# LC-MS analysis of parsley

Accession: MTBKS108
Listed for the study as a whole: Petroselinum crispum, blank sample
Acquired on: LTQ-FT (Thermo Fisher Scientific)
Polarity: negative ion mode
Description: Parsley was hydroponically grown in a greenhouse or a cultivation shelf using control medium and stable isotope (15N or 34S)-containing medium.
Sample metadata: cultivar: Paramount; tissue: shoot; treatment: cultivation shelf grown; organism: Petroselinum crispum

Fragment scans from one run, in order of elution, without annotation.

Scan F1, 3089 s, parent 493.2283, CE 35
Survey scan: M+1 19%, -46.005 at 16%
199.0869, 300; 295.1533, 257; 363.3728, 542; 435.1793, 168; 448.3621, 128; 449.3283, 1000;
451.2162, 486; 453.4584, 165; 476.3312, 237; 477.4531, 230

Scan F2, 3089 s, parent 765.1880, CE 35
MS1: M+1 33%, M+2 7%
617.2524, 99; 677.2288, 47; 691.2466, 59; 703.1042, 531; 721.0571, 1000

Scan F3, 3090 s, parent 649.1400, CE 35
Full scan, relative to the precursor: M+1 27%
457.2749, 119; 473.5446, 106; 474.3113, 229; 475.1169, 288; 505.3195, 391; 589.4024, 106;
605.3106, 119; 607.3266, 334; 632.3444, 1000; 633.2858, 599

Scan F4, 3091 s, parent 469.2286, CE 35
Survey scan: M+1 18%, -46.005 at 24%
423.2964, 1000

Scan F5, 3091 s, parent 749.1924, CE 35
485.2085, 30; 647.2904, 37; 661.2065, 211; 686.6469, 33; 687.3612, 61; 701.3613, 43;
703.1542, 158; 705.1562, 1000; 731.4128, 60

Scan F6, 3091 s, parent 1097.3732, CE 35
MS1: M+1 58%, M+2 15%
750.6524, 172; 791.6407, 240; 906.8921, 144; 922.9432, 436; 933.4404, 156; 1012.2833, 1000;
1049.8323, 393; 1054.5348, 238; 1066.3185, 554; 1079.4668, 147

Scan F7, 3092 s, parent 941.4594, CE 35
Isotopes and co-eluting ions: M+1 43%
473.2081, 484; 597.4031, 221; 797.4910, 212; 843.8542, 234; 853.1913, 465; 897.3558, 816;
905.3279, 468; 909.5651, 181; 920.2477, 267; 923.4398, 1000

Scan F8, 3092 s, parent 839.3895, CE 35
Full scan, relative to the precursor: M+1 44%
663.4837, 35; 691.3521, 69; 709.6291, 80; 750.2617, 57; 751.3688, 1000; 795.1378, 77;
807.1830, 31; 821.3844, 78

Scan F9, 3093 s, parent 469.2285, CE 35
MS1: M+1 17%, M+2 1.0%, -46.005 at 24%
423.2805, 1000

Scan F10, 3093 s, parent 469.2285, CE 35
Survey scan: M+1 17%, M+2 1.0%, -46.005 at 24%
423.4276, 427; 424.2802, 1000

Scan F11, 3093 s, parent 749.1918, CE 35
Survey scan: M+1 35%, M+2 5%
647.3259, 38; 661.2462, 178; 687.3145, 118; 703.1832, 77; 705.1382, 1000; 731.3970, 55

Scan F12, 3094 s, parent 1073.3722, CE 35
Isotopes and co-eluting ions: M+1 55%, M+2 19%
647.1251, 461; 772.8928, 409; 897.7856, 986; 898.8392, 1000; 904.3231, 246; 943.9241, 260;
987.5068, 358; 1029.6614, 177; 1054.3993, 391; 1055.3962, 749
